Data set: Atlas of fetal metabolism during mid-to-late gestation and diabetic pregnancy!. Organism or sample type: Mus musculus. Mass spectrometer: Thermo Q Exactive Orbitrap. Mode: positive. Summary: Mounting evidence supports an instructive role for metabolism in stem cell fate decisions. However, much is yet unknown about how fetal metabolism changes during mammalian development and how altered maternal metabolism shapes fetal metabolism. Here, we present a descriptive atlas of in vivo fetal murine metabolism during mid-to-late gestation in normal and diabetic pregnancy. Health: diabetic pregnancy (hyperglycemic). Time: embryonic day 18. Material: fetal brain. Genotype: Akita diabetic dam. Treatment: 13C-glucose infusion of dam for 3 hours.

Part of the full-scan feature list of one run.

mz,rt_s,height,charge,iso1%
279.092,198,9.2e3,-,-
221.115,201,4.2e4,-,-
264.081,201,3.6e4,-,-
271.113,201,2.3e4,-,-
220.135,201,1.9e4,-,-
189.148,201,1.8e4,-,-
227.102,201,1.8e4,-,-
346.072,201,1.8e4,-,-
434.037,201,1.7e4,-,-
275.090,201,1.2e4,-,-
416.026,201,1.1e4,-,-
412.204,201,9.0e3,-,-
461.208,204,9.6e4,1,20
220.106,204,9.5e4,-,-
246.113,204,6.9e4,-,-
324.090,204,4.3e4,-,-
276.194,204,4.2e4,-,-
257.112,204,3.1e4,-,-
165.086,204,2.7e4,-,-
281.294,204,2.5e4,-,-
218.084,204,2.0e4,-,-
245.117,204,1.6e4,-,-
405.198,204,1.4e4,-,-
191.048,204,1.2e4,-,-
172.060,204,1.1e4,-,-
239.063,204,1.0e4,-,-
479.190,208,8.5e4,1,24
184.096,208,8.2e4,-,-
217.081,208,6.9e4,-,-
269.100,208,2.3e4,-,-
98.023,208,2.1e4,-,-
151.086,208,1.4e4,-,-
372.076,208,1.3e4,-,-
272.116,208,1.3e4,-,-
480.230,208,1.2e4,-,-
273.120,208,1.1e4,-,-
195.064,208,1.1e4,-,-
182.055,211,5.6e4,-,-
220.150,211,4.2e4,-,-
237.195,211,3.1e4,-,-
225.122,211,1.5e4,-,-
255.144,211,1.4e4,-,-
323.094,211,1.2e4,-,-
268.118,211,9.2e3,-,-
114.055,214,7.6e4,-,-
245.094,214,4.7e4,-,-
342.201,214,4.0e4,-,-
220.131,214,3.9e4,-,-
390.221,214,3.4e4,-,-
219.088,214,2.1e4,-,-
311.126,214,1.7e4,-,-
427.154,214,1.7e4,-,-
262.143,214,1.4e4,-,-
273.143,214,1.3e4,-,-
192.167,214,1.3e4,-,-
110.071,214,1.1e4,-,-
353.205,214,1.0e4,-,-
469.194,214,9.1e3,-,-
90.055,217,6.1e4,-,-
242.112,217,5.9e4,-,-
182.047,217,5.8e4,-,-
139.050,217,5.7e4,-,-
220.079,217,5.7e4,-,-
276.179,217,4.4e4,-,-
234.981,217,3.9e4,-,-
135.075,217,2.9e4,-,-
246.144,217,2.2e4,-,-
183.076,217,1.3e4,-,-
177.054,217,1.1e4,-,-
213.051,217,9.5e3,-,-
229.198,217,9.3e3,-,-
146.081,221,1.4e5,1,14
192.086,221,7.8e4,1,18
190.014,221,7.4e4,-,-
401.100,221,6.9e4,-,-
185.058,221,5.8e4,-,-
126.066,221,2.7e4,-,-
195.096,221,2.6e4,-,-
328.137,221,2.3e4,-,-
355.171,221,1.9e4,-,-
347.148,221,1.7e4,-,-
175.107,221,1.7e4,-,-
227.969,221,1.6e4,-,-
334.158,221,1.5e4,-,-
346.159,221,1.5e4,-,-
293.076,221,1.2e4,-,-
306.180,221,1.1e4,-,-
424.184,221,1.0e4,-,-
226.179,221,9.7e3,-,-
171.076,224,1.3e5,-,-
215.138,224,9.2e4,-,-
211.996,224,6.2e4,-,-
218.101,224,5.4e4,-,-
126.022,224,4.5e4,-,-
258.169,224,3.4e4,-,-
137.058,224,2.9e4,-,-
139.042,224,2.6e4,-,-
360.118,224,1.3e4,-,-
176.070,224,1.3e4,-,-
209.059,224,1.2e4,-,-
114.061,227,2.8e4,-,-
156.065,227,9.8e3,-,-
219.141,230,1.0e5,-,-
333.175,230,6.7e4,-,-
146.117,230,6.2e4,-,-
134.072,230,6.0e4,-,-
210.133,230,5.8e4,-,-
200.091,230,5.5e4,-,-
152.037,230,4.2e4,-,-
114.033,230,3.9e4,-,-
115.086,230,3.8e4,-,-
192.068,230,3.3e4,-,-
252.089,230,3.0e4,-,-
302.304,230,3.0e4,-,-
300.288,230,2.5e4,-,-
264.158,230,1.4e4,-,-
198.042,230,1.3e4,-,-
166.061,233,1.4e5,-,-
325.152,233,1.1e5,-,-
115.063,233,6.4e4,-,-
212.177,233,4.9e4,-,-
228.268,233,4.8e4,-,-
227.124,233,4.6e4,-,-
220.144,233,4.5e4,-,-
423.082,233,4.1e4,-,-
136.048,233,3.9e4,-,-
352.122,233,3.0e4,-,-
253.092,233,2.9e4,-,-
300.173,233,2.5e4,-,-
279.130,233,2.1e4,-,-
283.139,233,1.6e4,-,-
169.085,233,1.5e4,-,-
384.219,233,1.5e4,-,-
124.039,233,1.2e4,-,-
208.063,233,1.2e4,-,-
388.194,233,1.2e4,-,-
318.189,233,1.1e4,-,-
166.093,237,1.7e5,-,-
166.143,237,1.6e5,-,-
166.080,237,1.4e5,-,-
166.078,237,1.3e5,-,-
385.195,237,1.3e5,1,17
166.100,237,7.8e4,-,-
103.054,237,7.6e4,-,-
159.112,237,5.8e4,-,-
166.115,237,5.7e4,-,-
294.153,237,5.5e4,1,33
355.091,237,4.8e4,-,-
149.080,237,4.8e4,-,-
186.075,237,3.5e4,-,-
114.098,237,3.3e4,-,-
326.144,237,3.3e4,-,-
114.079,237,3.1e4,-,-
128.070,237,2.9e4,-,-
332.184,237,2.2e4,-,-
244.062,237,2.2e4,-,-
180.032,237,2.1e4,-,-
95.060,237,1.9e4,-,-
394.187,237,1.8e4,-,-
517.200,237,1.6e4,-,-
221.148,237,1.6e4,-,-
468.242,237,1.5e4,-,-
317.153,237,1.5e4,-,-
114.071,237,1.5e4,-,-
383.202,237,1.3e4,-,-
274.273,237,1.3e4,-,-
198.123,237,1.1e4,-,-
404.216,240,1.4e5,1,28
167.083,240,1.1e5,-,-
331.163,240,1.1e5,-,-
181.052,240,9.9e4,-,-
149.059,240,8.5e4,-,-
210.049,240,8.1e4,-,-
188.067,240,7.0e4,-,-
170.092,240,6.3e4,-,-
212.115,240,5.6e4,-,-
212.010,240,5.6e4,-,-
118.065,240,5.3e4,-,-
190.086,240,5.1e4,-,-
131.049,240,4.3e4,-,-
332.168,240,4.0e4,-,-
336.190,240,3.9e4,-,-
212.108,240,3.9e4,-,-
333.109,240,3.8e4,-,-
212.077,240,3.5e4,-,-
207.112,240,3.3e4,-,-
437.168,240,2.7e4,-,-
144.080,240,2.6e4,-,-
421.136,240,2.5e4,-,-
548.294,240,2.5e4,-,-
346.130,240,2.4e4,-,-
77.038,240,2.3e4,-,-
262.192,240,2.3e4,-,-
158.096,240,2.3e4,-,-
383.179,240,2.2e4,-,-
447.356,240,2.1e4,-,-
91.054,240,1.9e4,-,-
231.142,240,1.9e4,-,-
107.049,240,1.7e4,-,-
158.124,240,1.7e4,-,-
257.168,240,1.6e4,-,-
235.168,240,1.5e4,-,-
212.121,240,1.3e4,-,-
166.078,243,1.7e5,-,-
228.231,243,1.5e5,1,17
212.084,243,1.2e5,-,-
138.054,243,5.2e4,-,-
413.122,243,4.8e4,-,-
472.179,243,2.9e4,-,-
203.102,243,2.7e4,-,-
374.104,243,2.1e4,-,-
248.063,243,2.1e4,-,-
164.073,243,1.7e4,-,-
326.156,243,1.6e4,-,-
174.127,243,1.5e4,-,-
278.186,243,1.3e4,-,-
113.060,243,1.3e4,-,-
240.170,243,1.0e4,-,-
382.199,246,7.0e4,-,-
212.062,246,6.7e4,-,-
330.058,246,6.1e4,-,-
227.138,246,5.6e4,-,-
166.066,246,3.1e4,-,-
150.076,246,2.6e4,-,-
301.138,246,2.1e4,-,-
164.037,246,2.0e4,-,-
339.139,246,1.8e4,-,-
152.056,246,1.7e4,-,-
289.174,246,1.4e4,-,-
172.109,246,1.3e4,-,-
117.070,246,1.3e4,-,-
193.094,249,1.5e5,-,-
184.117,249,5.9e4,-,-
176.091,249,5.0e4,-,-
478.145,249,4.5e4,-,-
247.091,249,3.2e4,-,-
271.139,249,2.5e4,-,-
119.070,249,2.4e4,-,-
245.076,249,2.3e4,-,-
320.095,249,2.1e4,-,-
215.102,249,2.0e4,-,-
201.123,249,1.8e4,-,-
226.106,249,1.3e4,-,-
183.068,249,1.1e4,-,-
154.107,253,1.0e5,-,-
158.081,253,7.8e4,-,-
269.073,253,4.1e4,-,-
189.072,253,3.6e4,-,-
212.052,253,3.3e4,-,-
329.083,253,2.9e4,-,-
601.331,253,2.3e4,-,-
139.097,253,2.2e4,-,-
258.080,253,2.1e4,-,-
200.127,253,1.5e4,-,-
154.990,256,8.1e4,-,-
148.096,256,7.5e4,-,-
480.160,256,3.5e4,-,-
250.103,256,3.2e4,-,-
196.016,256,2.7e4,-,-
227.113,256,1.7e4,-,-
113.964,256,1.7e4,-,-
178.085,256,1.4e4,-,-
200.236,259,1.2e5,1,16
132.117,259,7.9e4,-,-
212.127,259,7.8e4,-,-
233.112,259,4.4e4,-,-
212.013,259,4.4e4,-,-
137.026,259,4.2e4,-,-
275.159,259,4.0e4,-,-
193.133,259,3.0e4,-,-
157.060,259,2.5e4,-,-
137.002,259,2.5e4,-,-
232.128,259,2.4e4,-,-
231.107,259,2.2e4,-,-
154.072,259,2.0e4,-,-
137.036,259,1.7e4,-,-
362.084,259,1.7e4,-,-
180.101,259,1.6e4,-,-
208.098,259,1.4e4,-,-
138.042,262,6.7e4,-,-
307.150,262,5.5e4,-,-
188.091,262,4.3e4,-,-
129.102,262,3.3e4,-,-
168.076,262,2.1e4,-,-
298.184,262,1.7e4,-,-
144.055,262,1.7e4,-,-
279.100,262,1.2e4,-,-
256.174,262,1.0e4,-,-
221.103,266,1.4e5,-,-
132.096,266,1.4e5,-,-
220.100,266,1.2e5,-,-
324.127,266,7.5e4,-,-
295.065,266,5.3e4,-,-
132.094,266,5.3e4,-,-
137.027,266,3.7e4,-,-
144.107,266,3.7e4,-,-
161.091,266,2.9e4,-,-
221.091,266,2.7e4,-,-
350.143,266,2.6e4,-,-
144.120,266,2.6e4,-,-
455.221,266,2.6e4,-,-
413.372,266,2.2e4,-,-
243.169,266,2.0e4,-,-
269.136,266,1.7e4,-,-
255.133,266,1.5e4,-,-
273.083,266,1.4e4,-,-
115.095,266,1.2e4,-,-
192.065,269,1.7e5,1,12
231.073,269,1.7e5,1,9
132.084,269,1.5e5,-,-
132.106,269,1.4e5,-,-
267.133,269,1.4e5,-,-
166.089,269,1.0e5,-,-
133.099,269,1.0e5,-,-
420.178,269,9.1e4,-,-
132.081,269,8.1e4,-,-
345.129,269,8.1e4,-,-
186.087,269,7.9e4,-,-
217.067,269,7.4e4,-,-
132.056,269,6.0e4,-,-
132.122,269,5.8e4,-,-
373.162,269,5.5e4,-,-
136.075,269,5.4e4,-,-
244.088,269,5.3e4,-,-
350.190,269,5.1e4,-,-
134.108,269,5.0e4,-,-
307.092,269,4.8e4,-,-
409.066,269,4.2e4,-,-
300.120,269,4.1e4,-,-
131.053,269,4.0e4,-,-
176.065,269,3.8e4,-,-
173.128,269,3.7e4,-,-
175.998,269,3.3e4,-,-
416.204,269,2.7e4,-,-
253.128,269,2.7e4,-,-
204.047,269,2.3e4,-,-
274.091,269,2.2e4,-,-
292.101,269,2.2e4,-,-
351.194,269,2.1e4,-,-
285.110,269,2.1e4,-,-
257.052,269,2.0e4,-,-
174.054,269,2.0e4,-,-
375.168,269,1.8e4,-,-
263.195,269,1.7e4,-,-
84.045,269,1.7e4,-,-
145.098,269,1.7e4,-,-
170.080,269,1.6e4,-,-
130.049,272,1.8e5,-,-
132.141,272,1.3e5,-,-
241.078,272,1.2e5,-,-
175.001,272,1.1e5,-,-
132.113,272,7.9e4,-,-
198.087,272,7.1e4,-,-
132.108,272,6.8e4,-,-
132.091,272,6.6e4,-,-
184.057,272,6.5e4,-,-
145.049,272,6.1e4,-,-
133.107,272,6.0e4,-,-
204.144,272,5.8e4,-,-
204.200,272,5.7e4,-,-
132.089,272,4.7e4,-,-
204.102,272,4.7e4,-,-
242.082,272,3.7e4,-,-
197.980,272,3.7e4,-,-
387.085,272,3.4e4,-,-
364.134,272,3.3e4,-,-
197.077,272,2.9e4,-,-
346.109,272,2.9e4,-,-
152.070,272,2.6e4,-,-
133.060,272,2.4e4,-,-
162.098,272,1.9e4,-,-
322.159,272,1.8e4,-,-
163.086,272,1.6e4,-,-
104.072,272,1.5e4,-,-
133.121,272,1.3e4,-,-
204.114,275,1.5e5,-,-
204.131,275,1.1e5,-,-
190.082,275,6.8e4,-,-
204.141,275,6.7e4,-,-
132.111,275,6.6e4,-,-
200.175,275,5.9e4,-,-
204.135,275,5.7e4,-,-
413.139,275,5.3e4,-,-
204.105,275,5.1e4,-,-
122.069,275,3.4e4,-,-
144.095,275,3.2e4,-,-
353.201,275,2.3e4,-,-
352.197,275,2.0e4,-,-
185.061,275,2.0e4,-,-
439.183,275,1.8e4,-,-
449.222,275,1.2e4,-,-
132.096,278,1.6e5,-,-
187.107,278,1.0e5,-,-
102.066,278,6.1e4,-,-
174.112,278,5.5e4,-,-
132.110,278,4.9e4,-,-
243.085,278,3.8e4,-,-
132.223,278,2.3e4,-,-
186.064,278,2.0e4,-,-
366.210,278,1.8e4,-,-
